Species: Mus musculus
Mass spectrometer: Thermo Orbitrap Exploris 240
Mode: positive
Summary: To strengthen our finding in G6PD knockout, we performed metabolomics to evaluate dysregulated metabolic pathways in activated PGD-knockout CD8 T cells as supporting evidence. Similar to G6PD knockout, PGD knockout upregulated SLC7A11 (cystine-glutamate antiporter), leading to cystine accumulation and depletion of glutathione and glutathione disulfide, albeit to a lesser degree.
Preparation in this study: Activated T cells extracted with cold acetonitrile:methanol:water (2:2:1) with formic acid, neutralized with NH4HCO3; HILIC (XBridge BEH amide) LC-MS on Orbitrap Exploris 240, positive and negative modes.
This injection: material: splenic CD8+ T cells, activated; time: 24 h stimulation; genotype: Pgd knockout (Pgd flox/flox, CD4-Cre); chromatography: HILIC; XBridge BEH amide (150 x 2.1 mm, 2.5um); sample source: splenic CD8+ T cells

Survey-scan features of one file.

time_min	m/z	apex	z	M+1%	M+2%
10.56	484.138	5.5e4	-	-	-
10.56	534.039	4.9e4	1	34	-
10.56	413.141	4.7e4	-	-	-
10.56	460.540	4.7e4	-	-	-
10.56	845.080	4.4e4	-	-	-
10.56	198.030	4.3e4	-	-	-
10.56	633.104	3.8e4	-	-	-
10.56	208.117	3.8e4	-	-	-
10.56	659.053	3.7e4	-	-	-
10.56	920.073	3.7e4	-	-	-
10.56	682.139	3.5e4	-	-	-
10.57	148.097	2.9e5	-	-	-
10.57	273.018	1.2e5	-	-	-
10.57	545.029	8.5e4	-	-	-
10.57	234.027	6.8e4	-	-	-
10.57	348.176	6.2e4	-	-	-
10.57	282.119	5.3e4	-	-	-
10.57	470.036	5.0e4	-	-	-
10.57	163.977	4.5e4	-	-	-
10.57	324.158	4.0e4	1	28	-
10.57	670.045	4.0e4	-	-	-
10.57	182.043	3.9e4	-	-	-
10.57	607.537	3.7e4	-	-	-
10.57	420.332	3.5e4	-	-	-
10.60	239.021	4.1e4	-	-	-
10.60	235.981	3.9e4	-	-	-
10.62	220.007	4.5e5	-	-	-
10.62	233.063	2.4e5	-	-	-
10.62	381.105	1.7e5	1	18	-
10.62	286.107	1.6e5	1	16	-
10.62	316.982	7.7e4	-	-	-
10.62	397.079	4.9e4	-	-	-
10.65	203.053	6.5e5	-	-	-
10.65	149.023	6.4e4	-	-	-
10.68	151.096	5.2e5	-	-	-
10.68	241.989	1.9e5	-	-	-
10.68	140.068	1.9e5	-	-	-
10.71	122.081	4.4e5	-	-	-
10.71	162.050	2.0e5	-	-	-
10.71	186.087	6.1e4	-	-	-
10.71	226.045	5.7e4	-	-	-
10.71	295.128	3.8e4	-	-	-
10.74	395.195	7.0e4	1	14	-
10.74	239.001	5.5e4	-	-	-
10.74	157.097	4.0e4	-	-	-
10.76	132.102	5.5e5	-	-	-
10.76	370.154	1.1e5	1	17	-
10.76	262.164	8.4e4	1	11	-
10.76	301.110	6.8e4	-	-	-
10.76	422.195	6.3e4	-	-	-
10.76	229.050	4.7e4	-	-	-
10.79	233.063	4.3e5	-	-	-
10.79	157.133	2.3e5	1	5	-
10.79	139.123	1.2e5	-	-	-
10.79	253.175	5.6e4	-	-	-
10.79	263.037	4.1e4	-	-	-
10.79	249.037	3.2e4	-	-	-
10.82	202.078	5.4e5	-	-	-
10.82	202.043	8.0e4	-	-	-
10.84	273.108	3.2e5	1	8	-
10.84	245.149	1.5e5	1	9	-
10.84	157.083	1.4e5	-	-	-
10.84	272.112	6.2e4	-	-	-
10.87	128.953	1.7e5	-	-	-
10.87	173.078	1.6e5	1	5	-
10.87	164.006	7.8e4	-	-	-
10.87	144.927	4.3e4	-	-	-
10.89	162.008	1.7e5	-	-	-
10.89	267.097	1.1e5	1	12	-
10.89	178.159	7.6e4	-	-	-
10.89	289.079	5.1e4	-	-	-
10.89	237.911	4.2e4	-	-	-
10.89	325.150	3.8e4	-	-	-
10.92	217.104	4.3e5	-	-	-
10.92	233.915	2.8e5	1	8	93
10.92	250.941	1.3e5	-	-	-
10.92	194.102	1.1e5	-	-	-
10.92	150.127	1.0e5	-	-	-
10.92	136.112	6.5e4	-	-	-
10.92	392.287	5.3e4	-	-	-
10.92	342.113	4.4e4	-	-	-
10.94	122.096	3.6e5	-	-	-
10.94	281.048	1.2e5	-	-	-
10.94	186.008	1.1e5	-	-	-
10.94	252.939	1.1e5	-	-	-
10.94	225.034	9.0e4	-	-	-
10.94	385.003	4.2e4	-	-	-
10.94	284.206	3.5e4	-	-	-
10.94	189.073	3.4e4	-	-	-
10.96	383.115	4.3e5	1	13	-
10.96	385.122	2.5e5	1	27	14
10.96	179.035	1.8e5	-	-	-
10.96	121.966	1.7e5	-	-	-
10.96	219.026	1.5e5	-	-	-
10.96	123.964	6.8e4	-	-	-
10.96	312.105	6.2e4	-	-	-
10.96	288.087	4.6e4	-	-	-
10.96	188.006	4.2e4	-	-	-
10.96	305.066	4.2e4	-	-	-
10.96	195.127	3.7e4	-	-	-
10.96	227.050	3.7e4	-	-	-
10.96	135.101	3.6e4	-	-	-
10.96	430.161	3.6e4	-	-	-
10.96	207.018	3.3e4	-	-	-
10.98	323.076	5.4e5	1	7	23
10.98	204.127	1.3e5	1	6	-
10.98	240.180	8.6e4	-	-	-
10.98	339.050	8.2e4	-	-	-
10.98	204.131	4.9e4	1	17	-
10.98	325.092	3.6e4	-	-	-
11.00	241.154	5.4e5	1	10	-
11.00	349.073	1.6e5	-	-	-
11.00	169.097	1.3e5	1	8	-
11.00	351.088	7.2e4	-	-	-
11.00	298.149	4.6e4	-	-	-
11.00	417.098	4.3e4	-	-	-
11.00	351.079	4.2e4	-	-	-
11.00	261.011	3.9e4	-	-	-
11.00	337.142	3.7e4	-	-	-
11.00	311.146	3.6e4	-	-	-
11.00	348.076	3.6e4	-	-	-
11.00	385.130	3.5e4	-	-	-
11.02	307.026	2.2e5	1	5	26
11.02	393.116	1.2e5	1	12	26
11.02	309.041	9.4e4	-	-	-
11.02	212.149	9.1e4	-	-	-
11.02	145.049	7.3e4	-	-	-
11.02	215.138	6.7e4	-	-	-
11.02	306.029	4.8e4	-	-	-
11.04	221.042	9.0e4	-	-	-
11.04	277.089	7.1e4	-	-	-
11.04	181.033	7.1e4	-	-	-
11.04	415.099	3.7e4	1	28	-
11.04	221.033	3.6e4	-	-	-
11.06	202.078	5.7e5	-	-	-
11.06	301.204	1.6e5	1	8	-
11.06	302.070	5.8e4	-	-	-
11.06	212.064	3.9e4	-	-	-
11.08	407.075	4.2e4	-	-	-
11.08	420.331	3.6e4	-	-	-
11.09	188.066	5.9e4	-	-	-
11.11	392.111	3.7e4	-	-	-
11.13	386.146	6.5e4	-	-	-
11.13	291.083	3.3e4	-	-	-
11.15	205.071	2.4e5	-	-	-
11.17	325.088	3.9e5	1	10	8
11.17	261.144	2.1e5	1	10	-
11.17	130.086	1.5e5	-	-	-
11.17	205.075	7.6e4	-	-	-
11.17	263.061	3.9e4	-	-	-
11.17	170.081	3.7e4	-	-	-
11.19	205.071	1.7e5	-	-	-
11.19	247.057	1.5e5	-	-	-
11.19	269.039	6.0e4	-	-	-
11.19	388.152	3.3e4	-	-	-
11.21	151.096	6.0e5	-	-	-
11.21	183.112	2.6e5	1	7	-
11.21	160.108	6.0e4	-	-	-
11.21	392.105	3.8e4	-	-	-
11.21	230.113	3.6e4	-	-	-
11.23	162.076	7.6e4	-	-	-
11.25	205.059	8.5e4	-	-	-
11.25	203.059	3.3e4	-	-	-
11.27	183.086	9.3e4	-	-	-
11.27	187.107	6.7e4	-	-	-
11.27	282.087	4.5e4	2	28	-
11.30	274.092	6.4e4	1	15	-
11.30	314.084	4.8e4	-	-	-
11.32	259.092	7.7e4	1	10	-
11.34	180.086	4.3e5	1	4	22
11.34	219.019	3.6e5	-	-	-
11.34	158.092	3.3e5	-	-	-
11.34	290.075	1.3e5	-	-	-
11.41	291.079	9.2e4	-	-	-
11.44	203.042	5.3e4	-	-	-
11.51	257.575	3.8e4	-	-	-
11.53	279.038	3.9e4	-	-	-
11.55	202.078	5.4e5	-	-	-
11.55	219.019	4.6e5	1	4	39
11.55	391.101	3.4e5	-	-	-
11.55	248.149	2.5e5	1	8	-
11.55	390.105	8.4e4	-	-	-
11.55	225.075	3.7e4	1	21	-
11.57	393.108	1.8e5	1	10	12
11.57	361.139	6.7e4	1	16	-
11.57	231.133	4.5e4	-	-	-
11.60	138.052	3.8e5	-	-	-
11.60	240.152	3.2e5	-	-	-
11.60	263.073	1.1e5	1	6	-
11.60	307.951	5.3e4	-	-	-
11.60	413.083	3.5e4	-	-	-
11.62	349.073	6.0e4	-	-	-
11.62	309.949	4.4e4	-	-	-
11.64	277.089	4.3e4	-	-	-
11.67	177.062	6.5e5	1	2	-
11.67	138.053	5.4e5	1	3	-
11.67	323.077	4.6e5	1	6	23
11.67	339.051	6.2e4	-	-	-
11.67	215.017	4.1e4	-	-	-
11.67	340.098	3.9e4	-	-	-
11.67	292.125	3.5e4	-	-	-
11.67	239.142	3.4e4	-	-	-
11.69	221.026	4.3e5	-	-	-
11.69	160.035	2.2e5	-	-	-
11.69	134.056	1.3e5	-	-	-
11.69	419.062	7.9e4	-	-	-
11.69	358.071	6.3e4	-	-	-
11.69	139.011	6.2e4	-	-	-
11.69	299.121	4.8e4	1	9	-
11.69	237.000	3.7e4	-	-	-
11.69	385.004	3.5e4	-	-	-
11.69	375.098	3.2e4	-	-	-
11.72	154.026	4.8e4	-	-	-
11.72	195.117	3.5e4	-	-	-
11.75	202.070	4.4e5	1	3	18
11.75	252.939	7.3e4	-	-	-
11.75	297.080	6.1e4	-	-	-
11.78	217.105	4.4e5	-	-	-
11.78	132.102	3.7e5	-	-	-
11.78	162.009	1.7e5	-	-	-
11.78	225.034	4.2e4	-	-	-
11.81	250.941	9.1e4	-	-	-
11.81	200.027	7.0e4	-	-	-
11.81	164.007	6.9e4	-	-	-
11.81	314.085	4.3e4	-	-	-
11.84	274.092	5.6e4	-	-	-
11.90	128.071	1.8e5	-	-	-
11.93	128.954	4.2e5	-	-	-
12.00	217.105	4.9e5	-	-	-
12.03	195.126	7.1e4	-	-	-
12.03	195.129	3.6e4	-	-	-
12.06	128.953	4.4e5	-	-	-
12.06	144.927	1.1e5	-	-	-
12.06	168.946	1.0e5	-	-	-
12.06	234.918	8.0e4	-	-	-
12.06	242.972	4.5e4	-	-	-
12.10	146.980	5.2e5	-	-	-
12.10	173.078	2.8e5	-	-	-
12.10	157.083	2.4e5	1	3	-
12.10	133.086	2.3e5	-	-	-
12.10	130.159	4.6e4	-	-	-
12.10	231.145	3.6e4	-	-	-
12.13	245.107	2.9e5	1	5	-
12.13	297.093	3.8e4	1	18	-
12.17	130.086	1.7e5	-	-	-
12.17	148.097	1.1e5	-	-	-
12.20	122.081	3.9e5	-	-	-
12.20	157.133	1.1e5	-	-	-
12.20	148.042	7.0e4	-	-	-
12.20	194.117	4.7e4	-	-	-
12.23	186.009	1.3e5	-	-	-
12.23	130.966	6.2e4	-	-	-
12.26	132.102	4.8e5	-	-	-
12.26	241.029	4.7e5	-	-	-
12.26	437.087	1.6e5	1	13	20
12.26	263.011	1.0e5	-	-	-
12.26	257.003	7.0e4	-	-	-
12.29	219.047	4.4e5	-	-	-
12.29	146.081	2.5e5	-	-	-
12.29	459.069	1.1e5	1	12	18
12.29	323.021	5.8e4	-	-	-
12.31	133.086	2.4e5	-	-	-
12.31	287.081	1.1e5	-	-	-
12.31	274.092	4.4e4	-	-	-
12.34	132.065	4.9e5	-	-	-
12.34	332.095	8.5e4	1	13	-
12.34	292.102	4.0e4	-	-	-
12.37	143.081	1.2e5	-	-	-
12.37	361.139	7.7e4	1	20	-
12.40	319.039	1.8e5	1	8	-
12.40	341.021	3.9e4	-	-	-
12.42	297.057	5.7e5	1	8	8
12.42	372.031	3.7e4	-	-	-
12.42	184.979	3.6e4	-	-	-
12.45	281.048	2.3e5	-	-	-
12.45	235.079	1.9e5	-	-	-
12.45	359.124	1.6e5	1	11	-
12.45	186.087	1.4e5	-	-	-
12.45	162.998	1.1e5	-	-	-
12.45	310.113	9.9e4	1	10	-
12.45	223.045	8.6e4	-	-	-
12.45	239.001	7.8e4	-	-	-
12.45	263.037	7.5e4	-	-	-
12.45	244.129	5.2e4	-	-	-
12.45	233.106	5.0e4	-	-	-
12.45	381.038	4.6e4	-	-	-
12.45	288.087	4.0e4	-	-	-
12.45	127.098	3.7e4	-	-	-
12.45	303.006	3.3e4	-	-	-
12.47	189.123	2.5e5	1	7	-
12.47	174.087	9.1e4	-	-	-
12.47	430.161	6.8e4	1	21	-
12.47	247.129	5.8e4	-	-	-
12.47	229.050	5.5e4	-	-	-
12.47	211.105	5.1e4	-	-	-
12.47	189.073	5.0e4	-	-	-
12.47	297.022	4.4e4	-	-	-
12.47	316.038	4.1e4	-	-	-
12.47	153.991	3.9e4	-	-	-
12.47	284.080	3.5e4	-	-	-
12.49	203.139	8.0e4	-	-	-
12.49	337.142	7.2e4	-	-	-
12.49	288.253	6.5e4	1	20	-
12.49	304.038	5.4e4	-	-	-
12.49	350.049	3.2e4	-	-	-
12.51	182.092	2.6e5	1	6	-
12.51	287.110	8.9e4	-	-	-
12.51	386.124	4.9e4	-	-	-
12.51	198.087	4.3e4	-	-	-
12.51	266.105	3.4e4	-	-	-
12.54	120.065	1.0e5	-	-	-
12.54	121.069	8.6e4	-	-	-
12.54	309.092	3.8e4	-	-	-
12.56	142.047	1.3e5	-	-	-
12.56	264.059	5.5e4	-	-	-
12.56	248.143	3.3e4	-	-	-
12.58	164.029	3.0e5	-	-	-
12.58	206.139	1.2e5	-	-	-
12.58	198.037	5.4e4	-	-	-
12.58	273.105	4.9e4	-	-	-
12.58	237.012	3.2e4	-	-	-
12.61	154.047	3.8e5	1	4	-
12.61	263.124	1.4e5	1	12	-
12.61	236.006	6.4e4	-	-	-
12.61	305.069	6.0e4	-	-	-
12.61	235.014	5.9e4	-	-	-
12.61	219.899	4.8e4	-	-	-
12.61	221.897	4.7e4	-	-	-
12.61	382.069	4.5e4	-	-	-
12.61	372.088	3.4e4	-	-	-
12.63	196.097	2.9e5	1	9	-
12.63	285.106	1.5e5	1	12	-
12.63	170.021	1.1e5	-	-	-
12.63	244.094	9.8e4	-	-	-
12.63	227.660	8.1e4	-	-	-
12.65	175.108	5.7e5	-	-	-
12.65	170.118	4.8e5	1	8	-
12.65	154.059	3.4e5	-	-	-
12.65	176.029	1.3e5	-	-	-
12.65	192.102	5.2e4	-	-	-
12.67	132.081	5.9e5	-	-	-
12.67	132.089	1.3e5	-	-	-
12.67	248.006	4.5e4	-	-	-
12.67	195.118	3.6e4	-	-	-
12.70	166.053	5.6e5	1	6	-
12.70	247.140	4.0e5	-	-	-
12.70	132.084	3.8e5	-	-	-
12.70	188.035	3.3e5	1	4	6
12.70	272.113	8.8e4	-	-	-
12.70	204.009	4.7e4	-	-	-
12.70	237.023	4.7e4	-	-	-
12.72	245.149	2.0e5	1	13	-
12.72	133.085	1.2e5	1	15	-
12.72	196.064	7.0e4	-	-	-
12.72	285.117	3.6e4	-	-	-
12.74	235.025	1.1e5	-	-	-
12.74	218.108	4.2e4	-	-	-
12.74	323.958	3.7e4	-	-	-
12.76	133.074	5.6e5	1	4	-
12.76	154.059	5.0e5	1	5	-
12.76	170.033	2.0e5	-	-	-
12.76	136.048	1.6e5	-	-	-
12.76	212.149	1.5e5	1	11	-
12.76	227.659	1.4e5	-	-	-
12.76	177.112	1.2e5	-	-	-
12.76	176.041	9.5e4	-	-	-
12.76	190.144	6.3e4	-	-	-
12.76	295.099	5.8e4	-	-	-
12.76	163.968	5.7e4	-	-	-
12.76	191.125	5.7e4	-	-	-
12.76	285.128	4.6e4	-	-	-
12.76	372.099	3.9e4	-	-	-
12.76	200.996	3.8e4	-	-	-
12.79	162.112	3.3e5	-	-	-
12.79	197.127	4.9e4	-	-	-
12.79	158.154	4.7e4	-	-	-
12.79	307.099	3.9e4	-	-	-
12.81	178.086	3.8e5	1	8	-
12.81	389.257	5.2e4	-	-	-
12.81	210.899	3.8e4	-	-	-
12.81	180.003	3.4e4	-	-	-
12.83	188.103	1.9e5	-	-	-
12.83	204.098	1.2e5	-	-	-
12.83	213.063	1.1e5	-	-	-
12.86	197.090	5.2e5	1	6	-
12.86	269.026	1.7e5	-	-	-
12.86	317.069	7.1e4	-	-	-
12.86	291.008	4.9e4	-	-	-
12.88	281.048	1.4e5	-	-	-
12.88	305.157	1.2e5	-	-	-
12.88	600.283	1.2e5	1	24	-
12.88	216.084	8.4e4	-	-	-
12.88	310.168	6.4e4	-	-	-
12.88	173.092	5.5e4	-	-	-
12.88	216.022	5.2e4	-	-	-
12.88	186.149	4.2e4	-	-	-
12.88	582.273	3.4e4	-	-	-
12.91	233.915	4.8e5	1	6	80
12.91	276.144	3.9e5	1	13	-
12.91	388.254	2.9e5	-	-	-
